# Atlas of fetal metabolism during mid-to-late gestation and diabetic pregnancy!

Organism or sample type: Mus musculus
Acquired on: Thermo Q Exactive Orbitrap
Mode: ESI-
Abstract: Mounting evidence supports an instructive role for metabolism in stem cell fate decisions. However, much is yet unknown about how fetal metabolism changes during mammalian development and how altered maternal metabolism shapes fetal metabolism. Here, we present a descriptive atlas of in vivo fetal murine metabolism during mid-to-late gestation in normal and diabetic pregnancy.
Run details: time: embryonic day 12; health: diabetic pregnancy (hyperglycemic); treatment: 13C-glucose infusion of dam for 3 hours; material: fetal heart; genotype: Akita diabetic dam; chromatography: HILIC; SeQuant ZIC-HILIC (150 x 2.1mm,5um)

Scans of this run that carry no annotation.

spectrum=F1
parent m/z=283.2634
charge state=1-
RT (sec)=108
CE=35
Product m/z;relative abundance
283.3259;5
283.2635;999
283.1987;6
283.1392;16

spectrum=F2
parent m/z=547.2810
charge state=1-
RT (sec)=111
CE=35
Product m/z;relative abundance
485.2811;999
53.9214;49

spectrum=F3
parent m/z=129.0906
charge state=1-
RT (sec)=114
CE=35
Product m/z;relative abundance
129.0906;999
86.9035;7
85.0281;7
68.9944;17
64.0720;8
58.9923;11

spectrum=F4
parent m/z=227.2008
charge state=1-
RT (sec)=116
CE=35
Product m/z;relative abundance
227.2007;999
209.1651;28

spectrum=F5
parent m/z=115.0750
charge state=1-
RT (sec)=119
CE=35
Product m/z;relative abundance
115.0750;999
108.9599;11
104.9550;11
99.1184;12
87.9117;10

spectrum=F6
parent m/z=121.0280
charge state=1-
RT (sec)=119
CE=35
Product m/z;relative abundance
121.0280;999
108.0582;22
93.0331;127
71.0125;58

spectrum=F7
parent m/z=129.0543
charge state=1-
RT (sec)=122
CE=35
Product m/z;relative abundance
129.0541;999
115.1190;119
85.0279;138
68.9942;838
58.9924;856

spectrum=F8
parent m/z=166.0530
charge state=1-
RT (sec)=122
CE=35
Product m/z;relative abundance
153.0044;166
150.0077;50
125.0954;125
125.0589;105
125.0230;371
82.9592;42
81.9516;550
81.0331;999
71.0122;67
68.9940;40

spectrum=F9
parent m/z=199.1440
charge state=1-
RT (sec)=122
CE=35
Product m/z;relative abundance
182.1368;31
181.1333;999
155.1064;46
128.9955;65

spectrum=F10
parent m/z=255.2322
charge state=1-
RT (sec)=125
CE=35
Product m/z;relative abundance
255.2876;10
255.2321;999
255.1164;10

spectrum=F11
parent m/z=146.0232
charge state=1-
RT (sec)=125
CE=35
Product m/z;relative abundance
131.0144;303
121.0309;559
120.0654;221
103.0375;392
99.0082;236
87.0073;999
85.0280;682
71.0126;339
70.0283;270
59.0124;282

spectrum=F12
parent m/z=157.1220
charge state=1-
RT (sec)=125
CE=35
Product m/z;relative abundance
157.1220;999
139.0748;12
116.0699;6
113.0958;19
113.0593;26
97.0642;9
95.0491;6
90.9701;7
59.0123;11
57.0331;7

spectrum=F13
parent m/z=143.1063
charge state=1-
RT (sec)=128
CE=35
Product m/z;relative abundance
143.1062;999
99.0800;13
99.0435;6
97.0645;5

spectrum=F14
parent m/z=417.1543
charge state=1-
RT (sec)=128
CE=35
Product m/z;relative abundance
135.0436;999

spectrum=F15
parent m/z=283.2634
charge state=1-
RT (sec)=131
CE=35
Product m/z;relative abundance
283.2635;999
283.2103;7
283.1992;11
283.1458;10

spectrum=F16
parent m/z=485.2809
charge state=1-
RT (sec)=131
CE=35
Product m/z;relative abundance
485.2809;999
469.2502;5
53.9214;49
53.9185;11

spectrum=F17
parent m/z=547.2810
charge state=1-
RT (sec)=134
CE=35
Product m/z;relative abundance
485.2811;999
53.9215;47

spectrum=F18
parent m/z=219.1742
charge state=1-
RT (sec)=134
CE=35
Product m/z;relative abundance
219.1745;999
87.0073;12
59.0124;6

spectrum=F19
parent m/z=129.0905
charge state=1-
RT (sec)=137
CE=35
Product m/z;relative abundance
129.0905;999
111.0435;107
88.0392;18
85.0643;52
85.0278;49
83.0485;15
68.9943;223
59.0124;31
58.9924;245
57.0332;24

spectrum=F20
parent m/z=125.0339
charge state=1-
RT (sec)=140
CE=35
Product m/z;relative abundance
125.0340;999
110.0359;71
83.9901;66
81.0333;424

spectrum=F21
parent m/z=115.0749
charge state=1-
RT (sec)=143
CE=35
Product m/z;relative abundance
115.0750;999
71.0485;11
71.0124;127
68.9942;16

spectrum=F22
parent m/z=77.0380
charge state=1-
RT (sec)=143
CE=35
Product m/z;relative abundance
71.0101;951
68.9968;999
66.5068;975
65.5944;974

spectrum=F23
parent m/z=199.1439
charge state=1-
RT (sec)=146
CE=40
Product m/z;relative abundance
182.1371;36
181.1333;999
155.1063;63
146.9859;49
135.0437;33
128.9953;214
68.9943;76
58.9924;77

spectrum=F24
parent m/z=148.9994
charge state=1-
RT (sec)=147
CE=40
Product m/z;relative abundance
148.9995;999
96.9680;31
78.9575;824

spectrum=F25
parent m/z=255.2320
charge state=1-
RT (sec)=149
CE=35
Product m/z;relative abundance
255.2321;999
255.1775;9
255.1196;13

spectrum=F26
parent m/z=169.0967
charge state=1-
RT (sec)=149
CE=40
Product m/z;relative abundance
169.0969;999
142.1229;58
126.0915;80
125.0961;174
125.0596;68
125.0232;107
108.0806;100
81.0331;687
71.0125;139
57.0331;58

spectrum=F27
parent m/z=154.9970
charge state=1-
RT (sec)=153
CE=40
Product m/z;relative abundance
111.0434;38
111.0074;499
68.0207;44
67.0175;999

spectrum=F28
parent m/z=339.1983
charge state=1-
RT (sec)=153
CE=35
Product m/z;relative abundance
339.1990;999
279.8463;8
228.7925;7
183.0111;63
157.9298;7
72.9916;10
59.0121;7

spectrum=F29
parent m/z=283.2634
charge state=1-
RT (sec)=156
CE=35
Product m/z;relative abundance
283.3296;9
283.2633;999
283.2122;11
283.1400;15

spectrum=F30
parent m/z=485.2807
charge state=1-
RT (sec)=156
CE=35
Product m/z;relative abundance
485.2810;999
469.2480;5
53.9214;49
53.9186;11
